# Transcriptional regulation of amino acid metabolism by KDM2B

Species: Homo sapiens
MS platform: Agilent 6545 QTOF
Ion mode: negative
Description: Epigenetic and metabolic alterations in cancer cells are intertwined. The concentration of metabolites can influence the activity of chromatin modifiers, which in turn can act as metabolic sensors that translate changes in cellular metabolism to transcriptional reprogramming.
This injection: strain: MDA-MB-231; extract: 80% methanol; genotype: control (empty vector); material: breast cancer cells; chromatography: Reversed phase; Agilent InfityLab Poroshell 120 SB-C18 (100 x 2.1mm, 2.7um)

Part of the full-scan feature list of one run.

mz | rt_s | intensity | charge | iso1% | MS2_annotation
105.0178 | 84 | 5.1e6 | 1 | 3 |
159.0092 | 84 | 7.2e5 | - | - |
236.0230 | 84 | 6.5e5 | - | - |
647.9304 | 84 | 4.8e5 | - | - |
426.0220 | 85 | 5.3e7 | 1 | 11 |
558.0653 | 85 | 8.0e6 | 1 | 20 | C15H22N5O14P2-
483.9800 | 85 | 3.4e6 | 1 | 13 |
402.9952 | 85 | 2.0e6 | 1 | 11 |
494.0100 | 85 | 1.8e6 | 1 | 12 |
322.0438 | 85 | 1.7e6 | - | - |
448.0036 | 85 | 1.5e6 | 1 | 13 |
523.9997 | 85 | 1.4e6 | 1 | 12 |
199.0003 | 85 | 1.3e6 | - | - |
545.9804 | 85 | 1.1e6 | 1 | 12 |
853.0494 | 85 | 1.1e6 | 1 | 27 |
875.0354 | 85 | 7.1e5 | 1 | 22 |
579.0272 | 85 | 6.5e5 | - | - |
580.0469 | 85 | 6.1e5 | 1 | 10 |
166.0167 | 85 | 5.7e5 | - | - |
933.0207 | 85 | 4.9e5 | 1 | 21 |
897.0160 | 85 | 4.8e5 | - | - |
567.9623 | 85 | 4.8e5 | - | - |
505.9893 | 86 | 3.0e7 | 1 | 11 |
442.0170 | 86 | 7.5e6 | 1 | 10 |
527.9697 | 86 | 5.2e6 | 1 | 11 |
565.0484 | 86 | 1.5e6 | 1 | 20 | Uridine diphosphate glucose, C15H24N2O17P2 [M-H]-
175.0348 | 86 | 9.0e5 | - | - |
547.9567 | 86 | 8.1e5 | 1 | 15 |
625.9478 | 86 | 8.0e5 | - | - |
481.9765 | 86 | 6.6e5 | - | - |
954.9993 | 86 | 4.9e5 | 1 | 33 |
133.0130 | 86 | 1.5e8 | 1 | 5 |
115.0023 | 86 | 6.9e6 | 1 | 5 |
275.0216 | 86 | 2.6e6 | - | - |
582.0251 | 86 | 1.7e6 | 1 | 16 |
176.9349 | 86 | 1.7e6 | - | - |
742.0688 | 86 | 7.8e5 | 1 | 31 |
267.0355 | 86 | 7.6e5 | - | - |
217.0154 | 86 | 6.3e5 | - | - |
661.9914 | 86 | 5.8e5 | - | - |
274.0249 | 86 | 5.6e5 | - | - |
482.9616 | 86 | 5.3e5 | - | - |
683.9744 | 86 | 4.9e5 | - | - |
196.0276 | 87 | 6.8e6 | 1 | 5 |
289.0179 | 87 | 3.6e6 | 1 | 9 |
192.9689 | 87 | 1.3e6 | 1 | 5 |
457.0506 | 87 | 5.3e5 | - | - |
230.9907 | 87 | 5.3e5 | - | - |
346.9762 | 87 | 4.8e5 | - | - |
323.0286 | 88 | 5.7e6 | 1 | 9 |
190.9721 | 88 | 4.5e6 | - | - |
212.9539 | 88 | 1.4e6 | - | - |
252.9728 | 88 | 1.3e6 | - | - |
87.0072 | 88 | 8.9e5 | - | - |
248.9307 | 88 | 8.0e5 | - | - |
201.0009 | 88 | 7.7e5 | - | - |
270.9130 | 88 | 6.8e5 | - | - |
380.9870 | 88 | 6.4e5 | 1 | 19 |
144.0289 | 88 | 5.9e5 | - | - |
250.9282 | 88 | 5.0e5 | - | - |
146.0446 | 89 | 8.8e6 | 1 | 6 |
204.0034 | 89 | 1.1e6 | - | - |
585.9304 | 90 | 8.2e5 | - | - |
150.8855 | 90 | 7.6e5 | - | - |
152.8824 | 90 | 7.4e5 | - | - |
607.9098 | 90 | 4.8e5 | 1 | 14 |
189.0332 | 91 | 9.2e5 | - | - | C6H9N2O3S-
268.8011 | 91 | 5.5e5 | - | - |
212.8861 | 91 | 6.9e5 | - | - |
102.9553 | 92 | 2.3e6 | - | - |
180.0323 | 92 | 8.5e5 | - | - |
224.9538 | 92 | 8.3e5 | - | - |
116.0702 | 92 | 5.6e5 | - | - |
145.0131 | 93 | 9.4e6 | - | - |
101.0228 | 93 | 2.3e6 | 1 | 4 |
202.9722 | 93 | 1.2e6 | - | - |
166.9952 | 93 | 5.9e5 | - | - |
346.0555 | 94 | 1.2e7 | 1 | 10 |
404.0139 | 94 | 2.1e6 | 1 | 11 |
588.0752 | 94 | 1.1e6 | 1 | 23 | GDP-L-fucose, C16H25N5O15P2 [M-H]-
444.0342 | 94 | 5.5e5 | 1 | 11 |
414.0427 | 95 | 7.8e5 | 1 | 9 |
112.9842 | 96 | 4.4e7 | 1 | 2 |
226.9779 | 96 | 1.3e6 | - | - |
187.0715 | 96 | 1.1e6 | 1 | 9 | Aceglutamide, C7H12N2O4 [M-H]-
248.9598 | 96 | 6.2e5 | 1 | 6 | C4F6NaO4-
362.0503 | 96 | 8.7e5 | 1 | 10 |
134.0459 | 96 | 5.3e5 | - | - |
328.0579 | 97 | 9.1e6 | 1 | 10 |
364.0346 | 97 | 2.3e6 | - | - |
386.0166 | 97 | 1.4e6 | - | - |
366.0319 | 97 | 8.2e5 | - | - |
396.0461 | 97 | 7.9e5 | - | - |
653.1391 | 97 | 7.0e5 | 1 | 26 |
635.1424 | 98 | 8.2e6 | 1 | 23 |
404.0531 | 98 | 2.9e6 | 1 | 12 |
342.0529 | 98 | 1.4e6 | 1 | 11 |
657.1235 | 98 | 1.4e6 | 1 | 26 |
813.0726 | 98 | 8.0e5 | 1 | 29 |
942.2245 | 98 | 1.2e6 | 1 | 46 |
711.1374 | 98 | 6.1e5 | 1 | 25 |
420.0690 | 98 | 4.9e5 | - | - |
613.1611 | 99 | 4.9e7 | 1 | 24 |
304.0606 | 99 | 1.3e6 | - | - |
231.0615 | 99 | 1.2e6 | 1 | 9 |
322.0714 | 99 | 1.1e6 | 1 | 14 |
920.7471 | 99 | 6.5e5 | 1 | 48 |
643.1692 | 99 | 6.4e5 | 1 | 31 |
1084.7782 | 99 | 4.9e5 | 2 | 78 |
306.0760 | 100 | 2.1e8 | 1 | 11 |
338.0667 | 100 | 1.5e7 | 1 | 10 |
920.2453 | 100 | 4.4e6 | 1 | 42 |
272.0884 | 100 | 1.9e6 | 1 | 11 | C10H14N3O6-
645.1504 | 100 | 1.9e6 | 1 | 24 |
354.0609 | 100 | 1.3e6 | 1 | 14 |
1073.7820 | 100 | 9.5e5 | 2 | 83 |
174.0395 | 100 | 2.4e7 | 1 | 6 |
969.1870 | 100 | 3.9e6 | 1 | 38 |
146.0446 | 100 | 1.3e6 | - | - |
481.1245 | 100 | 1.1e6 | 1 | 23 |
130.0494 | 100 | 6.2e5 | - | - |
288.0659 | 100 | 4.9e5 | - | - | C10H14N3O5S-
662.1007 | 101 | 5.6e6 | 1 | 25 |
540.0542 | 101 | 7.6e5 | 1 | 19 |
89.0229 | 102 | 2.7e8 | 1 | 3 |
187.0407 | 102 | 1.7e7 | 1 | 7 |
186.0444 | 102 | 3.8e6 | - | - |
135.0283 | 102 | 8.8e5 | 1 | 7 |
179.0549 | 102 | 7.9e5 | 1 | 8 |
173.0251 | 102 | 7.6e5 | - | - |
119.0334 | 102 | 5.2e5 | - | - |
87.0073 | 102 | 1.1e6 | - | - |
148.0424 | 102 | 6.2e5 | - | - |
698.0787 | 102 | 6.1e5 | 1 | 28 |
201.0369 | 103 | 3.5e6 | 1 | 6 |
147.0285 | 104 | 6.1e6 | - | - | C5H7O5-
217.0821 | 104 | 1.7e6 | 1 | 9 |
364.0347 | 104 | 1.2e6 | 1 | 11 |
386.0159 | 104 | 6.3e5 | - | - |
115.0194 | 104 | 4.9e5 | - | - |
157.0105 | 104 | 2.5e6 | 1 | 5 |
245.0467 | 104 | 9.4e5 | - | - |
401.0151 | 104 | 6.9e5 | - | - |
148.9788 | 104 | 6.5e5 | - | - |
498.1025 | 104 | 6.5e5 | 1 | 18 |
129.0178 | 104 | 5.6e5 | - | - |
167.0198 | 105 | 1.9e6 | 1 | 5 | C5H4N4O3 [M-H]-
520.0849 | 105 | 1.0e6 | 1 | 23 |
303.0336 | 105 | 6.4e5 | - | - |
289.0367 | 105 | 5.5e5 | - | - |
191.0190 | 106 | 5.6e7 | 1 | 7 |
111.0072 | 106 | 1.5e6 | 1 | 5 |
248.9782 | 107 | 1.8e6 | 1 | 7 |
405.0287 | 107 | 1.1e6 | 1 | 15 |
259.0066 | 107 | 8.9e5 | 1 | 9 | C7H8NaO9-
270.9601 | 107 | 5.7e5 | 1 | 8 |
217.0154 | 107 | 8.9e5 | 1 | 8 |
527.9695 | 109 | 1.2e6 | 1 | 13 |
94.9235 | 109 | 5.6e5 | - | - |
168.0653 | 110 | 1.9e6 | 1 | 9 | C8H10NO3-
92.9264 | 110 | 8.1e5 | - | - |
102.9553 | 111 | 7.7e5 | - | - |
468.1284 | 112 | 1.2e7 | 1 | 18 |
490.1120 | 112 | 1.3e6 | 1 | 19 |
290.0883 | 113 | 2.4e6 | 1 | 12 | C11H16NO8-
481.9764 | 114 | 8.5e5 | - | - |
196.0220 | 114 | 2.9e6 | - | - |
185.9926 | 114 | 2.8e6 | - | - |
288.8770 | 115 | 5.5e5 | - | - |
128.0340 | 116 | 2.5e8 | 1 | 6 |
257.0779 | 116 | 2.4e7 | 1 | 11 |
279.0593 | 116 | 1.2e7 | 1 | 10 |
164.0106 | 116 | 2.8e6 | 1 | 5 |
226.0113 | 116 | 2.4e6 | 1 | 7 | C5H9NO7P-
430.0846 | 116 | 1.2e6 | 1 | 15 |
232.0264 | 116 | 8.7e5 | 1 | 7 |
295.0336 | 116 | 5.1e5 | 1 | 8 |
187.9899 | 116 | 8.8e5 | - | - |
247.9937 | 116 | 8.2e5 | - | - | C5H8NNaO7P-
174.0395 | 116 | 7.7e5 | - | - |
197.8068 | 116 | 7.0e5 | - | - |
290.8736 | 116 | 5.9e5 | - | - |
195.8099 | 116 | 4.9e5 | - | - |
137.0342 | 117 | 5.0e5 | - | - |
422.0873 | 118 | 2.0e7 | 1 | 15 |
173.0081 | 118 | 3.1e6 | - | - |
444.0690 | 118 | 3.0e6 | 1 | 17 |
160.0605 | 120 | 2.1e6 | - | - |
378.0974 | 121 | 6.7e5 | 1 | 12 |
217.1185 | 121 | 2.6e6 | 1 | 9 |
633.1276 | 123 | 3.6e6 | 1 | 26 |
611.1461 | 123 | 3.4e7 | 1 | 25 |
188.0553 | 124 | 8.8e7 | 1 | 8 |
377.1196 | 124 | 2.6e6 | - | - | C14H21N2O10-
115.0022 | 124 | 1.5e6 | - | - |
256.0432 | 124 | 1.2e6 | 1 | 9 | C8H11NNaO7-
144.0654 | 124 | 1.2e6 | - | - |
399.1015 | 124 | 1.1e6 | 1 | 14 | C14H20N2NaO10-
318.0764 | 125 | 2.2e6 | 1 | 14 |
208.0275 | 125 | 9.0e5 | 1 | 8 | C6H10NO5S-
